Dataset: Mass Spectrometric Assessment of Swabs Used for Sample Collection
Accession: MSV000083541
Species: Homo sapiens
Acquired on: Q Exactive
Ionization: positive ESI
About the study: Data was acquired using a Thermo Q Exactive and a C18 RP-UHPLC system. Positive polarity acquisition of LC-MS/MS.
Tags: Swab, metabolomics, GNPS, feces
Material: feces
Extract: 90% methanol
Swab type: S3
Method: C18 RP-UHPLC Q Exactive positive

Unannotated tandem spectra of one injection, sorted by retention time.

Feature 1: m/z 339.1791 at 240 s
339.179  1.000
307.096  0.237
125.096  0.198
153.091  0.163
109.065  0.139
123.080  0.138
107.086  0.128
81.070  0.123
85.065  0.114
137.060  0.114
95.049  0.113
95.086  0.110
320.187  0.106
133.101  0.106

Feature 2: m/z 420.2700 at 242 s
248.165  1.000
230.154  0.179
249.168  0.082

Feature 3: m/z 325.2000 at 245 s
325.199  1.000
99.044  0.340
289.179  0.233
81.070  0.195
137.096  0.185
95.086  0.181
123.080  0.169
93.070  0.158
308.187  0.153
307.190  0.134
109.101  0.133
113.060  0.125
210.150  0.121
119.086  0.119

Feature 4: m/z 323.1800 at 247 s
323.184  1.000
305.175  0.251
95.085  0.221
153.091  0.191
107.085  0.183
165.091  0.170
93.070  0.166
287.166  0.165
123.080  0.160
99.044  0.157
135.081  0.149
81.070  0.145
109.065  0.143
137.096  0.143

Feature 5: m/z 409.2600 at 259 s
409.259  1.000
125.096  0.283
99.044  0.274
123.081  0.241
109.065  0.232
107.086  0.220
137.096  0.218
93.070  0.204
95.049  0.204
165.092  0.192
135.081  0.176
183.102  0.173
95.086  0.169
149.096  0.165

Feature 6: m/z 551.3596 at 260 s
301.191  1.000
426.276  0.773
551.367  0.501
184.074  0.222
104.105  0.177
126.089  0.094
427.279  0.082
302.194  0.081
300.183  0.078
166.086  0.073
83.084  0.069
136.110  0.068
122.094  0.064
180.102  0.057

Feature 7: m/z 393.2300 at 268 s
393.226  1.000
99.044  0.222
125.096  0.208
109.065  0.173
107.086  0.172
149.097  0.162
135.081  0.158
123.081  0.156
121.102  0.145
95.086  0.130
93.070  0.127
205.123  0.125
83.049  0.118
81.070  0.116

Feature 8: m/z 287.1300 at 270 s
287.126  1.000
95.086  0.106
81.070  0.105
107.086  0.103
93.070  0.093
175.076  0.089
145.101  0.088
269.155  0.080
149.096  0.078
121.102  0.077
131.086  0.071
157.101  0.071
119.086  0.068
79.055  0.067

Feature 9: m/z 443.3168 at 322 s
127.112  1.000
107.086  0.858
95.086  0.849
109.101  0.817
121.101  0.769
81.070  0.650
425.308  0.626
125.096  0.561
93.070  0.550
71.049  0.548
443.319  0.519
135.117  0.477
175.112  0.474
407.293  0.432

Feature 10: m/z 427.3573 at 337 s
81.070  1.000
95.086  0.850
109.101  0.648
125.096  0.562
119.086  0.556
97.101  0.522
427.362  0.515
83.086  0.466
107.086  0.444
133.101  0.424
93.070  0.423
173.096  0.373
57.070  0.365
69.070  0.336

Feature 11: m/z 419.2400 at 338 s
419.238  1.000
95.086  0.177
105.070  0.159
81.070  0.156
69.070  0.151
93.070  0.139
107.086  0.138
121.101  0.126
125.096  0.123
109.101  0.117
83.086  0.116
133.102  0.113
97.101  0.112
161.133  0.107

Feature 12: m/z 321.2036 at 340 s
321.204  1.000
81.070  0.022
95.085  0.016
71.086  0.015
133.101  0.013
93.070  0.013
109.101  0.012
107.086  0.011
67.055  0.011
69.070  0.011
119.086  0.010
99.081  0.010
95.049  0.010
121.101  0.010

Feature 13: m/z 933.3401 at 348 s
619.226  1.000
197.012  0.560
451.038  0.527
149.060  0.514
371.081  0.396
267.054  0.355
469.048  0.295
327.054  0.188
215.023  0.153
620.228  0.145
223.028  0.112
105.034  0.107
179.002  0.082
285.065  0.081

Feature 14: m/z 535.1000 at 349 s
149.060  1.000
105.034  0.406
283.026  0.291
265.016  0.192
239.000  0.134
150.984  0.121
212.985  0.097
343.027  0.067
220.990  0.055
150.063  0.048

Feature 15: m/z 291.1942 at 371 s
193.122  1.000
291.194  0.701
81.070  0.221
151.075  0.130
71.086  0.093
273.185  0.089
93.070  0.064
99.080  0.060
95.086  0.060
79.054  0.058
107.086  0.055
121.101  0.053
119.086  0.052
67.055  0.052

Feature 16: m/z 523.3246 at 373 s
81.070  1.000
95.086  0.895
97.101  0.873
125.096  0.836
523.320  0.707
109.101  0.588
123.081  0.583
107.086  0.557
67.055  0.556
83.086  0.502
69.070  0.438
93.070  0.437
79.055  0.425
57.070  0.423

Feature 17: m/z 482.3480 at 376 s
482.353  1.000
140.143  0.378
81.070  0.355
95.086  0.350
464.337  0.307
293.212  0.260
310.238  0.255
125.096  0.253
83.086  0.250
107.086  0.248
109.101  0.224
97.101  0.206
121.101  0.191
93.070  0.176

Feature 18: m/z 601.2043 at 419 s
233.079  1.000
601.205  0.999
381.095  0.336
479.168  0.119
105.034  0.115
234.082  0.070
163.075  0.051
89.060  0.050
149.060  0.045

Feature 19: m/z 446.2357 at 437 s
446.236  1.000
179.068  0.613
315.097  0.595
389.170  0.535
259.034  0.534
343.165  0.215
333.107  0.197
177.029  0.172
390.174  0.163
371.160  0.152
287.102  0.151
316.100  0.135
260.038  0.078
180.071  0.073

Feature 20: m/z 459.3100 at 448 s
459.303  1.000
95.086  0.205
89.060  0.169
81.070  0.169
107.086  0.150
69.070  0.121
83.086  0.114
109.102  0.114
57.070  0.109
123.117  0.104
441.336  0.101
135.117  0.099
133.101  0.096
71.086  0.095

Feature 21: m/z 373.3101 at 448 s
373.313  1.000
95.086  0.651
71.086  0.592
81.070  0.562
109.101  0.536
355.302  0.492
83.086  0.467
107.086  0.454
161.133  0.430
327.305  0.413
69.070  0.410
135.117  0.391
97.101  0.377
57.070  0.375

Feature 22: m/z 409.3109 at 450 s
159.117  1.000
255.211  0.964
147.117  0.762
409.307  0.756
349.290  0.688
189.164  0.558
161.133  0.464
213.164  0.423
95.086  0.366
119.086  0.359
81.070  0.352
109.101  0.329
133.102  0.322
121.101  0.295

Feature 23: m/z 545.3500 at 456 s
95.086  1.000
81.070  0.898
107.086  0.892
59.050  0.878
83.086  0.819
97.101  0.804
335.220  0.718
57.070  0.693
123.118  0.579
147.117  0.572
145.102  0.565
319.223  0.528
109.101  0.509
71.086  0.499

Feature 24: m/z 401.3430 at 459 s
401.348  1.000
81.070  0.893
95.086  0.831
105.070  0.818
273.258  0.797
133.101  0.648
383.334  0.592
83.086  0.570
107.086  0.565
69.070  0.547
109.101  0.540
57.070  0.451
161.133  0.432
365.321  0.431

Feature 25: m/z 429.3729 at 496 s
95.086  1.000
81.070  0.872
69.070  0.730
109.101  0.607
107.086  0.562
71.086  0.552
57.070  0.525
411.370  0.513
97.101  0.492
121.102  0.484
93.070  0.466
135.117  0.456
83.086  0.406
159.117  0.399

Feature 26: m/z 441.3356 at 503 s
441.334  1.000
95.086  0.428
57.070  0.351
83.086  0.349
109.101  0.341
81.070  0.271
69.070  0.263
423.323  0.227
121.101  0.209
399.327  0.193
123.117  0.187
107.086  0.178
71.086  0.175
135.117  0.171

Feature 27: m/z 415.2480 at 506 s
97.101  1.000
125.096  0.937
415.244  0.831
189.113  0.574
83.086  0.320
107.086  0.315
55.055  0.278
81.070  0.238
227.128  0.208
69.070  0.161
67.055  0.148
95.086  0.131
79.055  0.128
93.070  0.119

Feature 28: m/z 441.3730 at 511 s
287.237  1.000
441.377  0.730
95.086  0.386
109.101  0.301
123.117  0.240
135.117  0.229
81.070  0.194
203.180  0.173
121.101  0.165
209.009  0.155
107.086  0.153
423.368  0.143
69.070  0.127
137.133  0.124

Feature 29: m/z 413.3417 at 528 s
95.086  1.000
81.070  0.959
135.117  0.918
69.070  0.637
109.101  0.622
275.274  0.606
159.118  0.599
121.101  0.591
107.086  0.514
147.117  0.458
97.101  0.436
71.086  0.420
57.071  0.414
85.102  0.414

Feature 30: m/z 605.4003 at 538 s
605.404  1.000
67.055  0.119
89.060  0.117
95.086  0.108
71.086  0.103
349.162  0.089
223.096  0.089
370.766  0.080
57.070  0.079
109.101  0.076
293.102  0.076
83.086  0.074
183.212  0.070
274.195  0.070
